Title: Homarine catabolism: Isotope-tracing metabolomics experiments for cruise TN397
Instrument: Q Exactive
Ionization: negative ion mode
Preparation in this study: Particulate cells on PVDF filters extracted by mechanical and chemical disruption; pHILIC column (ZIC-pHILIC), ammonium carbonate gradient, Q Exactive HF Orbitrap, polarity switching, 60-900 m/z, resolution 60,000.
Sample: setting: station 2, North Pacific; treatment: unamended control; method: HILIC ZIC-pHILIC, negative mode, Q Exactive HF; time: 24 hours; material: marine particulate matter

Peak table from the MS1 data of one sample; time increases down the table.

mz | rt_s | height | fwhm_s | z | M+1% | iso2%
134.054 | 146 | 5.4e4 | 9 | - | - | -
154.998 | 153 | 5.9e4 | 11 | - | - | -
239.113 | 153 | 4.8e4 | 77 | - | - | -
61.027 | 154 | 1.1e5 | 25 | - | - | -
206.047 | 154 | 5.4e4 | 16 | - | - | -
221.155 | 154 | 4.7e4 | 8 | - | - | -
209.045 | 155 | 4.9e4 | 18 | - | - | -
111.008 | 155 | 4.7e4 | 14 | - | - | -
98.024 | 155 | 2.9e5 | 41 | - | - | -
213.089 | 155 | 1.1e5 | 15 | - | - | -
117.020 | 155 | 9.1e4 | 13 | - | - | -
134.046 | 155 | 7.6e4 | 23 | - | - | -
100.003 | 155 | 7.4e4 | 26 | - | - | -
154.061 | 155 | 6.3e4 | 10 | - | - | -
193.073 | 155 | 6.1e4 | 11 | - | - | -
126.030 | 155 | 5.9e4 | 22 | - | - | -
211.074 | 155 | 5.8e4 | 6 | - | - | -
205.073 | 155 | 4.9e4 | 7 | - | - | -
94.004 | 156 | 8.3e4 | 28 | - | - | -
132.019 | 158 | 5.9e4 | 9 | - | - | -
79.956 | 158 | 5.2e4 | 42 | - | - | -
189.089 | 159 | 5.7e4 | 9 | - | - | -
166.062 | 160 | 7.9e4 | 7 | - | - | -
115.014 | 160 | 5.3e4 | 15 | - | - | -
68.024 | 161 | 7.1e4 | 12 | - | - | -
116.034 | 161 | 5.7e4 | 39 | - | - | -
137.071 | 161 | 5.4e4 | 10 | - | - | -
61.036 | 162 | 1.2e5 | 13 | - | - | -
127.003 | 162 | 6.8e4 | 24 | - | - | -
337.907 | 163 | 7.0e4 | 9 | - | - | -
80.024 | 163 | 6.3e4 | 16 | - | - | -
66.017 | 163 | 6.3e4 | 16 | - | - | -
103.029 | 163 | 4.9e4 | 9 | - | - | -
119.048 | 164 | 4.7e4 | 6 | - | - | -
96.959 | 165 | 5.3e5 | 25 | - | - | -
114.935 | 165 | 1.6e5 | 18 | - | - | -
116.933 | 165 | 1.1e5 | 9 | - | - | -
83.043 | 167 | 5.4e4 | 27 | - | - | -
139.062 | 167 | 5.2e4 | 16 | - | - | -
147.056 | 167 | 4.6e4 | 18 | - | - | -
154.061 | 168 | 5.7e4 | 6 | - | - | -
205.073 | 169 | 5.9e4 | 9 | - | - | -
180.077 | 169 | 5.7e4 | 27 | - | - | -
199.062 | 172 | 5.1e4 | 17 | - | - | -
157.011 | 172 | 4.9e4 | 27 | - | - | -
187.081 | 172 | 4.8e4 | 8 | - | - | -
101.035 | 174 | 7.2e4 | 52 | - | - | -
223.074 | 174 | 5.2e4 | 24 | - | - | -
107.060 | 174 | 5.2e4 | 9 | - | - | -
141.066 | 174 | 4.9e4 | 8 | - | - | -
71.013 | 175 | 6.6e4 | 30 | - | - | -
237.089 | 175 | 5.8e4 | 10 | - | - | -
152.082 | 175 | 4.8e4 | 6 | - | - | -
82.029 | 176 | 5.9e5 | 35 | - | - | -
134.071 | 176 | 2.7e5 | 29 | - | - | -
123.067 | 176 | 1.7e5 | 29 | - | - | -
216.089 | 176 | 1.7e5 | 15 | - | - | -
241.084 | 176 | 9.2e4 | 16 | - | - | -
93.020 | 176 | 8.8e4 | 15 | - | - | -
151.051 | 176 | 8.2e4 | 15 | - | - | -
229.084 | 176 | 7.4e4 | 19 | - | - | -
137.054 | 176 | 7.1e4 | 13 | - | - | -
149.054 | 176 | 6.2e4 | 19 | - | - | -
193.073 | 176 | 5.9e4 | 23 | - | - | -
160.070 | 176 | 5.7e4 | 19 | - | - | -
97.003 | 176 | 5.6e4 | 12 | - | - | -
99.055 | 176 | 5.3e4 | 13 | - | - | -
97.051 | 176 | 5.0e4 | 8 | - | - | -
148.070 | 176 | 4.9e4 | 13 | - | - | -
105.982 | 177 | 5.1e4 | 17 | - | - | -
80.916 | 178 | 7.4e4 | 158 | - | - | -
176.057 | 178 | 7.1e4 | 66 | - | - | -
170.047 | 178 | 5.1e4 | 28 | - | - | -
76.987 | 179 | 5.1e5 | 16 | - | - | -
61.004 | 179 | 7.5e4 | 33 | - | - | -
119.044 | 179 | 5.1e4 | 10 | - | - | -
61.036 | 180 | 8.6e4 | 15 | - | - | -
133.991 | 182 | 4.9e4 | 19 | - | - | -
172.957 | 184 | 6.1e4 | 17 | - | - | -
227.105 | 184 | 5.4e4 | 30 | - | - | -
137.071 | 184 | 5.1e4 | 5 | - | - | -
119.048 | 184 | 4.9e4 | 18 | - | - | -
178.062 | 186 | 7.2e4 | 30 | - | - | -
123.030 | 186 | 6.1e4 | 19 | - | - | -
159.030 | 186 | 5.7e4 | 23 | - | - | -
108.044 | 186 | 5.1e4 | 47 | - | - | -
187.098 | 186 | 4.9e4 | 6 | - | - | -
99.008 | 187 | 6.0e4 | 26 | - | - | -
125.035 | 187 | 5.0e5 | 31 | - | - | -
61.002 | 187 | 1.8e5 | 5 | - | - | -
200.057 | 187 | 5.8e4 | 5 | - | - | -
153.066 | 187 | 5.3e4 | 7 | - | - | -
170.047 | 189 | 5.6e4 | 5 | - | - | -
91.039 | 189 | 4.6e4 | 11 | - | - | -
249.178 | 190 | 6.1e4 | 12 | - | - | -
105.982 | 190 | 5.0e4 | 8 | - | - | -
164.065 | 190 | 4.9e4 | 32 | - | - | -
96.959 | 191 | 4.7e5 | 52 | - | - | -
248.767 | 191 | 5.7e4 | 10 | - | - | -
131.043 | 193 | 7.9e4 | 14 | - | - | -
214.079 | 193 | 6.4e4 | 11 | - | - | -
221.155 | 194 | 5.5e4 | 7 | - | - | -
149.054 | 197 | 6.1e4 | 7 | - | - | -
239.106 | 199 | 9.2e4 | 7 | - | - | -
147.056 | 199 | 6.4e4 | 26 | - | - | -
148.070 | 199 | 5.0e4 | 17 | - | - | -
202.073 | 199 | 2.0e5 | 20 | - | - | -
204.089 | 199 | 1.6e5 | 7 | - | - | -
61.036 | 199 | 1.3e5 | 29 | - | - | -
166.062 | 199 | 1.1e5 | 9 | - | - | -
201.089 | 199 | 9.5e4 | 22 | - | - | -
147.030 | 199 | 9.4e4 | 33 | - | - | -
119.048 | 199 | 8.5e4 | 13 | - | - | -
230.105 | 199 | 8.3e4 | 39 | - | - | -
165.041 | 199 | 7.5e4 | 4 | - | - | -
223.074 | 199 | 7.0e4 | 19 | - | - | -
134.054 | 199 | 6.8e4 | 33 | - | - | -
205.073 | 199 | 6.7e4 | 9 | - | - | -
135.038 | 199 | 6.2e4 | 9 | - | - | -
229.084 | 199 | 6.2e4 | 10 | - | - | -
108.032 | 199 | 5.6e4 | 11 | - | - | -
172.070 | 199 | 5.5e4 | 8 | - | - | -
176.094 | 199 | 5.5e4 | 9 | - | - | -
175.099 | 199 | 4.9e4 | 18 | - | - | -
255.100 | 199 | 4.9e4 | 9 | - | - | -
179.093 | 199 | 4.7e4 | 5 | - | - | -
75.008 | 201 | 5.8e5 | 189 | - | - | -
142.040 | 201 | 1.5e5 | 15 | - | - | -
117.020 | 201 | 1.4e5 | 16 | - | - | -
155.036 | 201 | 1.2e5 | 13 | - | - | -
158.072 | 201 | 1.2e5 | 9 | - | - | -
199.073 | 201 | 1.1e5 | 20 | - | - | -
164.046 | 201 | 1.1e5 | 12 | - | - | -
139.050 | 201 | 1.1e5 | 15 | - | - | -
96.044 | 201 | 8.9e4 | 13 | - | - | -
101.035 | 201 | 8.2e4 | 38 | - | - | -
191.057 | 201 | 8.0e4 | 13 | - | - | -
132.039 | 201 | 6.6e4 | 9 | - | - | -
151.070 | 201 | 6.4e4 | 17 | - | - | -
82.048 | 201 | 5.8e4 | 26 | - | - | -
187.081 | 201 | 5.2e4 | 7 | - | - | -
86.024 | 202 | 4.7e5 | 48 | - | - | -
107.024 | 202 | 4.4e5 | 44 | - | - | -
93.008 | 202 | 4.3e5 | 13 | - | - | -
177.078 | 202 | 3.6e5 | 10 | - | - | -
173.083 | 202 | 2.9e5 | 31 | - | - | -
161.083 | 202 | 2.5e5 | 20 | - | - | -
84.019 | 202 | 2.1e5 | 6 | - | - | -
160.051 | 202 | 2.0e5 | 16 | - | - | -
113.035 | 202 | 1.8e5 | 23 | - | - | -
200.094 | 202 | 1.7e5 | 13 | - | - | -
173.046 | 202 | 1.6e5 | 31 | - | - | -
127.050 | 202 | 1.6e5 | 23 | - | - | -
213.089 | 202 | 1.5e5 | 19 | - | - | -
184.062 | 202 | 1.5e5 | 27 | - | - | -
137.046 | 202 | 1.3e5 | 11 | - | - | -
225.089 | 202 | 1.3e5 | 46 | - | - | -
143.035 | 202 | 1.0e5 | 8 | - | - | -
211.073 | 202 | 9.4e4 | 18 | - | - | -
227.105 | 202 | 9.4e4 | 11 | - | - | -
146.054 | 202 | 9.1e4 | 24 | - | - | -
61.037 | 202 | 8.5e4 | 5 | - | - | -
239.140 | 202 | 8.2e4 | 16 | - | - | -
180.077 | 202 | 6.6e4 | 23 | - | - | -
85.003 | 202 | 6.2e4 | 27 | - | - | -
158.054 | 202 | 5.7e4 | 19 | - | - | -
158.035 | 202 | 5.7e4 | 18 | - | - | -
61.017 | 203 | 4.4e5 | 6 | - | - | -
243.100 | 203 | 7.2e4 | 23 | - | - | -
289.093 | 203 | 6.5e4 | 35 | - | - | -
78.918 | 203 | 5.1e4 | 17 | - | - | -
284.268 | 205 | 1.2e5 | 65 | - | - | -
199.170 | 205 | 5.7e4 | 38 | - | - | -
238.128 | 205 | 5.5e4 | 4 | - | - | -
192.913 | 206 | 6.6e4 | 12 | - | - | -
137.035 | 207 | 1.9e5 | 31 | - | - | -
112.051 | 207 | 1.9e5 | 4 | - | - | -
154.061 | 207 | 9.0e4 | 21 | - | - | -
96.019 | 207 | 7.7e4 | 10 | - | - | -
134.046 | 208 | 7.3e4 | 5 | - | - | -
178.062 | 209 | 8.0e4 | 22 | - | - | -
200.057 | 209 | 7.1e4 | 17 | - | - | -
138.066 | 211 | 5.0e5 | 26 | - | - | -
69.008 | 211 | 4.7e5 | 4 | - | - | -
65.997 | 211 | 4.5e5 | 13 | - | - | -
67.029 | 211 | 4.1e5 | 17 | - | - | -
108.019 | 211 | 3.6e5 | 32 | - | - | -
162.067 | 211 | 3.5e5 | 33 | - | - | -
134.071 | 211 | 3.3e5 | 27 | - | - | -
112.051 | 211 | 2.7e5 | 4 | - | - | -
94.004 | 211 | 2.4e5 | 5 | - | - | -
113.035 | 211 | 2.4e5 | 10 | - | - | -
160.062 | 211 | 2.3e5 | 12 | - | - | -
104.024 | 211 | 2.2e5 | 17 | - | - | -
123.067 | 211 | 2.2e5 | 30 | - | - | -
117.020 | 211 | 2.2e5 | 8 | - | - | -
146.035 | 211 | 2.2e5 | 20 | - | - | -
94.040 | 211 | 2.2e5 | 6 | - | - | -
165.078 | 211 | 2.0e5 | 10 | - | - | -
135.030 | 211 | 1.8e5 | 9 | - | - | -
76.003 | 211 | 1.8e5 | 17 | - | - | -
110.043 | 211 | 1.7e5 | 52 | - | - | -
140.046 | 211 | 1.6e5 | 13 | - | - | -
151.062 | 211 | 1.6e5 | 9 | - | - | -
210.078 | 211 | 1.5e5 | 5 | - | - | -
95.060 | 211 | 1.4e5 | 31 | - | - | -
79.029 | 211 | 1.4e5 | 15 | - | - | -
138.030 | 211 | 1.4e5 | 21 | - | - | -
93.045 | 211 | 1.3e5 | 29 | - | - | -
93.020 | 211 | 1.3e5 | 4 | - | - | -
150.030 | 211 | 1.2e5 | 20 | - | - | -
80.024 | 211 | 1.1e5 | 5 | - | - | -
193.073 | 211 | 1.1e5 | 18 | - | - | -
115.050 | 211 | 1.1e5 | 17 | - | - | -
123.030 | 211 | 9.8e4 | 11 | - | - | -
228.089 | 211 | 9.5e4 | 53 | - | - | -
159.030 | 211 | 8.2e4 | 10 | - | - | -
139.062 | 211 | 7.8e4 | 37 | - | - | -
137.071 | 211 | 7.6e4 | 38 | - | - | -
218.105 | 211 | 7.6e4 | 23 | - | - | -
99.055 | 211 | 7.4e4 | 24 | - | - | -
105.982 | 211 | 7.3e4 | 7 | - | - | -
189.089 | 211 | 6.8e4 | 20 | - | - | -
152.082 | 211 | 6.6e4 | 22 | - | - | -
187.098 | 211 | 6.3e4 | 22 | - | - | -
129.030 | 211 | 6.3e4 | 63 | - | - | -
165.041 | 211 | 6.1e4 | 5 | - | - | -
137.054 | 211 | 6.0e4 | 13 | - | - | -
116.034 | 211 | 5.9e4 | 15 | - | - | -
176.094 | 211 | 5.9e4 | 7 | - | - | -
149.054 | 211 | 5.8e4 | 9 | - | - | -
141.066 | 211 | 5.4e4 | 7 | - | - | -
207.088 | 211 | 4.9e4 | 10 | - | - | -
114.055 | 211 | 4.7e4 | 10 | - | - | -
108.039 | 211 | 2.0e5 | 5 | - | - | -
196.062 | 211 | 1.1e5 | 29 | - | - | -
119.035 | 211 | 1.0e5 | 5 | - | - | -
110.071 | 211 | 7.9e4 | 24 | - | - | -
170.047 | 211 | 6.5e4 | 8 | - | - | -
126.066 | 211 | 6.0e4 | 7 | - | - | -
79.956 | 211 | 5.8e4 | 9 | - | - | -
249.178 | 211 | 5.8e4 | 5 | - | - | -
80.011 | 211 | 5.7e4 | 28 | - | - | -
217.084 | 211 | 5.4e4 | 11 | - | - | -
158.055 | 211 | 5.2e4 | 5 | - | - | -
473.283 | 211 | 5.2e4 | 5 | - | - | -
242.105 | 211 | 5.0e4 | 5 | - | - | -
229.084 | 212 | 7.2e4 | 7 | - | - | -
61.018 | 213 | 5.7e5 | 7 | - | - | -
66.017 | 214 | 6.7e4 | 14 | - | - | -
61.998 | 216 | 1.5e5 | 58 | - | - | -
110.975 | 217 | 1.7e5 | 13 | - | - | -
160.972 | 217 | 7.5e4 | 12 | - | - | -
104.071 | 217 | 6.2e4 | 13 | - | - | -
110.957 | 217 | 4.8e4 | 11 | - | - | -
96.019 | 218 | 5.6e4 | 5 | - | - | -
122.024 | 219 | 5.1e5 | 18 | - | - | -
112.014 | 219 | 7.9e4 | 11 | - | - | -
61.011 | 219 | 6.0e4 | 8 | - | - | -
91.039 | 219 | 5.6e4 | 48 | - | - | -
84.950 | 220 | 1.7e5 | 10 | - | - | -
178.027 | 220 | 7.3e4 | 34 | - | - | -
221.155 | 220 | 6.3e4 | 60 | - | - | -
128.009 | 220 | 5.5e4 | 11 | - | - | -
82.953 | 221 | 4.5e5 | 9 | - | - | -
68.024 | 221 | 8.9e4 | 65 | - | - | -
199.170 | 221 | 5.3e4 | 8 | - | - | -
211.912 | 221 | 5.2e4 | 4 | - | - | -
164.065 | 221 | 5.0e4 | 16 | - | - | -
134.046 | 221 | 1.6e5 | 9 | - | - | -
210.059 | 222 | 1.2e5 | 32 | - | - | -
217.119 | 222 | 8.2e4 | 25 | - | - | -
80.011 | 222 | 5.2e4 | 13 | - | - | -
249.178 | 222 | 5.0e4 | 4 | - | - | -
61.002 | 223 | 2.7e5 | 5 | - | - | -
99.055 | 225 | 6.8e4 | 47 | - | - | -
66.017 | 226 | 7.1e4 | 11 | - | - | -
178.062 | 226 | 6.4e4 | 11 | - | - | -
224.094 | 226 | 5.8e4 | 8 | - | - | -
191.057 | 226 | 5.6e4 | 10 | - | - | -
178.073 | 226 | 5.4e4 | 15 | - | - | -
137.054 | 226 | 5.3e4 | 16 | - | - | -
122.054 | 226 | 5.0e4 | 10 | - | - | -
99.044 | 226 | 4.9e4 | 6 | - | - | -
154.062 | 226 | 4.7e4 | 11 | - | - | -
101.060 | 227 | 2.0e5 | 171 | - | - | -
187.108 | 227 | 1.1e5 | 12 | - | - | -
93.028 | 227 | 7.9e4 | 41 | - | - | -
227.202 | 228 | 5.3e4 | 15 | - | - | -
96.976 | 229 | 2.1e5 | 26 | - | - | -
155.001 | 229 | 8.8e4 | 14 | - | - | -
172.070 | 229 | 6.3e4 | 13 | - | - | -
197.083 | 229 | 5.5e4 | 7 | - | - | -
243.100 | 229 | 5.4e4 | 20 | - | - | -
241.085 | 229 | 5.3e4 | 10 | - | - | -
147.056 | 229 | 5.0e4 | 15 | - | - | -
84.027 | 231 | 1.2e5 | 10 | - | - | -
83.043 | 231 | 6.7e4 | 34 | - | - | -
139.006 | 231 | 4.7e4 | 7 | - | - | -
87.008 | 232 | 2.5e5 | 33 | - | - | -
61.006 | 232 | 7.6e4 | 11 | - | - | -
215.010 | 232 | 4.7e4 | 9 | - | - | -
171.138 | 233 | 6.2e4 | 49 | - | - | -
95.979 | 235 | 3.4e5 | 68 | - | - | -
103.039 | 235 | 2.4e5 | 29 | - | - | -
61.037 | 235 | 6.9e4 | 6 | - | - | -
215.105 | 235 | 5.9e4 | 7 | - | - | -
149.054 | 235 | 4.8e4 | 13 | - | - | -
283.265 | 236 | 5.1e5 | 405 | - | - | -
134.046 | 236 | 1.8e5 | 19 | - | - | -
183.067 | 236 | 1.4e5 | 15 | - | - | -
170.996 | 236 | 9.6e4 | 24 | - | - | -
189.089 | 236 | 7.1e4 | 28 | - | - | -
200.057 | 236 | 6.1e4 | 26 | - | - | -
157.012 | 236 | 5.9e4 | 17 | - | - | -
220.084 | 236 | 5.3e4 | 18 | - | - | -
114.055 | 236 | 4.9e4 | 46 | - | - | -
96.976 | 237 | 3.0e5 | 11 | - | - | -
152.038 | 237 | 1.2e5 | 5 | - | - | -
61.027 | 237 | 1.0e5 | 39 | - | - | -
207.066 | 237 | 7.8e4 | 22 | - | - | -
227.202 | 237 | 5.0e4 | 8 | - | - | -
311.169 | 238 | 5.6e4 | 30 | - | - | -
61.004 | 239 | 1.1e5 | 30 | - | - | -
115.039 | 240 | 3.3e5 | 29 | - | - | -
94.004 | 240 | 1.4e5 | 7 | - | - | -
80.024 | 240 | 8.6e4 | 13 | - | - | -
179.057 | 240 | 8.1e4 | 24 | - | - | -
193.073 | 240 | 7.8e4 | 10 | - | - | -
61.006 | 240 | 7.4e4 | 7 | - | - | -
191.057 | 240 | 6.1e4 | 5 | - | - | -
126.066 | 240 | 6.0e4 | 14 | - | - | -
116.933 | 240 | 5.7e4 | 30 | - | - | -
61.036 | 241 | 1.3e5 | 4 | - | - | -
336.328 | 241 | 6.6e4 | 24 | - | - | -
116.034 | 241 | 6.0e4 | 21 | - | - | -
109.941 | 241 | 5.3e4 | 15 | - | - | -
96.959 | 242 | 3.9e5 | 85 | - | - | -
167.057 | 242 | 1.8e5 | 133 | - | - | -
199.170 | 242 | 6.4e4 | 26 | - | - | -
111.008 | 242 | 6.4e4 | 38 | - | - | -
238.128 | 242 | 5.7e4 | 35 | - | - | -
159.030 | 243 | 6.6e4 | 7 | - | - | -
137.054 | 243 | 5.0e4 | 4 | - | - | -
230.105 | 243 | 4.9e4 | 7 | - | - | -
151.039 | 244 | 4.7e4 | 5 | - | - | -
96.008 | 246 | 1.4e5 | 36 | - | - | -
85.003 | 246 | 4.7e4 | 10 | - | - | -
73.016 | 247 | 1.3e5 | 17 | - | - | -
129.018 | 248 | 1.7e5 | 67 | - | - | -
79.956 | 249 | 4.6e4 | 8 | - | - | -
61.043 | 251 | 5.8e4 | 6 | - | - | -
108.056 | 252 | 5.8e5 | 8 | - | - | -
96.056 | 252 | 5.6e5 | 5 | - | - | -
149.046 | 252 | 5.3e5 | 4 | - | - | -
175.062 | 252 | 5.3e5 | 4 | - | - | -
186.078 | 252 | 4.9e5 | 20 | - | - | -
135.067 | 252 | 4.7e5 | 4 | - | - | -
111.019 | 252 | 4.4e5 | 26 | - | - | -
146.072 | 252 | 4.3e5 | 5 | - | - | -
172.062 | 252 | 4.2e5 | 5 | - | - | -
89.013 | 252 | 4.0e5 | 6 | - | - | -
116.024 | 252 | 4.0e5 | 5 | - | - | -
121.040 | 252 | 4.0e5 | 5 | - | - | -
144.056 | 252 | 4.0e5 | 7 | - | - | -
189.078 | 252 | 3.6e5 | 4 | - | - | -
125.035 | 252 | 3.6e5 | 4 | - | - | -
161.046 | 252 | 3.4e5 | 4 | - | - | -
148.062 | 252 | 3.1e5 | 4 | - | - | -
202.073 | 252 | 3.1e5 | 4 | - | - | -
162.078 | 252 | 3.0e5 | 5 | - | - | -
133.040 | 252 | 3.0e5 | 4 | - | - | -
190.073 | 252 | 2.9e5 | 4 | - | - | -
174.078 | 252 | 2.8e5 | 4 | - | - | -
152.046 | 252 | 2.8e5 | 4 | - | - | -
146.035 | 252 | 2.7e5 | 5 | - | - | -
93.020 | 252 | 2.6e5 | 5 | - | - | -
119.024 | 252 | 2.6e5 | 5 | - | - | -
198.078 | 252 | 2.6e5 | 5 | - | - | -
94.029 | 252 | 2.5e5 | 5 | - | - | -
160.051 | 252 | 2.5e5 | 8 | - | - | -
158.046 | 252 | 2.5e5 | 4 | - | - | -
165.078 | 252 | 2.5e5 | 5 | - | - | -
188.094 | 252 | 2.5e5 | 4 | - | - | -
119.060 | 252 | 2.4e5 | 8 | - | - | -
151.062 | 252 | 2.3e5 | 4 | - | - | -
117.020 | 252 | 2.2e5 | 4 | - | - | -
164.046 | 252 | 2.2e5 | 4 | - | - | -
216.089 | 252 | 2.1e5 | 4 | - | - | -
173.046 | 252 | 2.1e5 | 5 | - | - | -
187.062 | 252 | 2.0e5 | 9 | - | - | -
160.062 | 252 | 2.0e5 | 5 | - | - | -
122.071 | 252 | 2.0e5 | 4 | - | - | -
94.040 | 252 | 2.0e5 | 5 | - | - | -
184.062 | 252 | 2.0e5 | 7 | - | - | -
123.019 | 252 | 1.9e5 | 4 | - | - | -
199.073 | 252 | 1.9e5 | 4 | - | - | -
140.046 | 252 | 1.9e5 | 7 | - | - | -
147.030 | 252 | 1.9e5 | 4 | - | - | -
185.083 | 252 | 1.8e5 | 5 | - | - | -
